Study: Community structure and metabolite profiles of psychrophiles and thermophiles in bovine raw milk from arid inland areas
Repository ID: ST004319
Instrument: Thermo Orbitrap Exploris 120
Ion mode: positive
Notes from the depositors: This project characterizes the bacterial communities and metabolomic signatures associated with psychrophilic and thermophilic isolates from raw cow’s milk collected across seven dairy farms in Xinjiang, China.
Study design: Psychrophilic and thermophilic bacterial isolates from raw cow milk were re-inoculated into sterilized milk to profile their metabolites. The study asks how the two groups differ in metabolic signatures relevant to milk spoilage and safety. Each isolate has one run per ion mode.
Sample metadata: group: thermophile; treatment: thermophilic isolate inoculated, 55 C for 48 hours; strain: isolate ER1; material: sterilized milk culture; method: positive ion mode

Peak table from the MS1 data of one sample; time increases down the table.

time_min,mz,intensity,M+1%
3.76,129.1023,3.5e4,-
3.77,356.2069,1.5e5,49
3.77,238.9128,4.2e4,-
3.77,699.4060,2.4e5,40
3.77,390.2571,6.2e4,-
3.78,332.1998,1.6e5,65
3.78,711.4059,9.4e4,44
3.78,605.3900,9.3e4,30
3.78,404.2638,8.2e4,-
3.78,584.8817,8.1e4,-
3.78,266.2039,3.9e4,-
3.78,259.1735,3.5e4,-
3.78,743.4322,2.6e5,40
3.79,204.1959,1.0e5,-
3.79,291.1936,1.0e5,45
3.79,497.7959,6.9e4,65
3.79,403.9291,9.0e4,-
3.80,605.8920,6.2e4,45
3.80,307.2066,1.3e5,28
3.80,154.0418,1.2e5,-
3.80,156.0388,4.5e4,-
3.81,513.8090,4.4e5,61
3.81,303.4496,1.3e5,-
3.81,317.4470,1.2e5,-
3.81,378.5787,3.9e4,-
3.81,303.1988,1.7e5,30
3.81,422.5926,7.7e4,72
3.81,172.1121,7.2e4,-
3.81,321.7058,4.7e4,-
3.82,317.1962,1.5e5,42
3.82,404.5981,3.9e4,-
3.82,271.0602,3.8e4,-
3.83,491.7961,1.7e5,47
3.83,476.3066,1.9e5,19
3.84,328.7044,8.5e4,65
3.84,459.2805,3.5e4,-
3.84,111.1168,1.6e5,-
3.84,535.8225,7.8e4,67
3.84,655.8996,7.0e4,53
3.84,183.0916,5.9e4,-
3.85,996.6007,3.4e5,55
3.85,100.5099,2.3e5,-
3.85,357.5506,1.4e5,68
3.85,437.2680,1.3e5,54
3.85,253.1794,8.1e4,-
3.85,328.4538,1.7e5,-
3.85,261.4981,6.7e4,-
3.85,313.5365,4.0e4,-
3.86,655.3982,9.1e4,41
3.86,358.2218,8.5e4,-
3.86,685.2034,4.8e4,-
3.87,376.2136,3.5e4,99
3.87,244.2272,3.7e4,-
3.88,320.9510,4.1e5,-
3.88,640.8945,2.0e5,-
3.88,428.2676,3.7e4,-
3.89,520.8169,1.4e5,63
3.89,347.5471,3.6e5,61
3.89,427.2644,2.8e5,73
3.89,640.3928,2.6e5,-
3.89,259.1517,8.8e4,-
3.89,210.1100,6.9e4,-
3.90,520.3329,1.7e5,17
3.90,212.1183,9.7e4,13
3.90,188.1282,6.6e4,-
3.90,237.1698,5.8e4,-
3.90,291.5261,4.0e4,-
3.90,170.1176,1.7e5,9
3.90,321.4525,6.5e4,-
3.90,641.3962,8.7e4,-
3.91,743.4320,1.7e5,47
3.92,117.0910,2.7e5,7
3.92,166.1437,8.5e4,-
3.92,331.7068,6.9e4,55
3.92,178.1226,4.3e4,-
3.93,309.1311,6.8e4,-
3.93,287.1488,3.7e4,-
3.94,345.8992,4.4e4,104
3.94,504.2810,3.8e4,-
3.94,238.1074,5.5e4,-
3.94,331.9577,5.0e4,-
3.94,390.8892,4.0e4,83
3.94,441.9399,3.9e4,-
3.95,174.1489,5.9e4,-
3.95,394.2330,1.5e5,45
3.95,564.3590,1.2e5,32
3.95,345.2399,3.7e4,97
3.96,749.3980,9.9e4,38
3.96,735.4035,9.4e4,36
3.96,299.5208,4.7e4,-
3.96,331.2241,4.5e4,70
3.96,712.4139,4.0e4,65
3.96,475.2785,3.7e4,121
3.96,276.1077,3.6e4,-
3.96,170.4880,3.5e4,-
3.96,460.2543,3.2e5,29
3.96,210.1853,2.0e5,14
3.96,230.1400,5.1e4,-
3.96,258.0973,5.0e4,-
3.96,536.1653,4.3e4,-
3.96,250.1543,4.1e4,-
3.96,276.7904,3.9e4,-
3.96,102.0338,2.1e5,-
3.96,356.9618,1.0e5,-
3.96,265.5344,3.5e4,-
3.97,356.7109,1.4e5,-
3.97,323.9739,6.5e4,-
3.97,312.4659,3.7e4,-
3.98,291.6974,5.1e4,-
3.98,570.8250,2.6e5,63
3.98,244.2271,5.5e4,-
3.99,422.2282,5.6e4,70
3.99,416.2488,5.3e4,-
3.99,608.3855,8.9e4,34
3.99,314.1751,4.8e4,-
4.00,444.2411,6.4e4,54
4.00,302.9547,6.3e4,-
4.00,226.1802,5.8e4,-
4.00,403.2695,4.2e4,-
4.01,428.2281,7.7e4,29
4.01,395.5612,6.3e4,72
4.02,308.8768,3.8e5,66
4.02,462.8115,1.9e5,51
4.03,185.1147,7.9e4,-
4.03,302.7039,6.5e4,-
4.03,652.4116,6.2e4,29
4.03,364.1887,5.2e4,-
4.03,258.0972,1.2e5,-
4.04,379.2278,3.9e5,40
4.04,298.0898,2.1e5,11
4.04,757.4477,9.7e4,31
4.04,323.5521,4.0e4,-
4.04,212.1646,3.7e4,-
4.04,440.7983,6.8e4,61
4.04,213.1024,5.1e4,-
4.05,294.2012,2.0e5,58
4.05,323.2200,3.8e4,-
4.05,376.7565,1.1e5,43
4.05,259.1516,7.7e4,-
4.05,282.1866,4.3e4,-
4.06,323.7231,1.2e5,-
4.06,237.1697,7.8e4,-
4.06,210.1853,7.6e4,-
4.06,323.8866,3.7e4,-
4.06,357.2361,3.5e4,-
4.07,430.9605,7.2e4,-
4.07,124.0869,4.3e5,-
4.08,181.1012,2.4e5,19
4.08,199.1258,4.4e4,-
4.08,106.0650,4.4e4,-
4.08,375.7667,4.2e4,44
4.08,244.2270,6.7e4,-
4.08,354.7434,6.5e4,46
4.08,444.2410,5.9e4,-
4.08,259.3805,5.5e4,-
4.08,394.2669,4.5e4,-
4.08,345.7363,3.8e4,-
4.08,268.3864,3.8e4,-
4.09,186.1276,5.9e4,-
4.09,217.1909,4.3e4,-
4.09,307.1886,3.9e4,-
4.09,155.1066,2.1e5,11
4.09,267.7845,1.8e5,-
4.09,109.1012,1.5e5,-
4.09,258.9792,1.2e5,-
4.10,195.0877,2.8e5,-
4.10,270.5182,5.6e4,-
4.10,379.2493,5.3e4,-
4.10,323.4723,1.6e5,-
4.10,281.9861,6.1e4,-
4.10,431.2949,5.9e4,-
4.10,603.3403,5.3e4,37
4.10,383.2502,4.5e4,-
4.11,153.0771,1.1e5,-
4.11,173.1172,1.1e5,-
4.11,284.1858,5.9e4,32
4.11,331.4626,4.1e4,-
4.11,567.3635,6.6e4,-
4.11,256.2090,4.8e4,-
4.11,279.2366,3.8e4,-
4.12,416.2280,8.1e4,31
4.12,315.8155,7.3e4,-
4.12,251.1754,5.7e4,-
4.12,331.2120,5.5e4,-
4.12,334.4789,2.2e5,43
4.12,217.0696,1.0e5,13
4.12,401.2615,7.8e4,31
4.13,667.9501,1.8e5,-
4.13,259.1800,9.5e4,-
4.13,137.0597,3.7e4,-
4.14,560.2703,5.0e4,-
4.14,330.2275,6.3e4,-
4.14,183.1936,6.2e4,-
4.14,642.4403,5.2e4,-
4.14,469.3057,3.5e4,-
4.14,430.7397,3.4e4,-
4.15,452.2254,1.9e5,21
4.15,857.4640,1.9e5,44
4.15,445.9705,1.4e5,-
4.15,469.3276,5.5e4,-
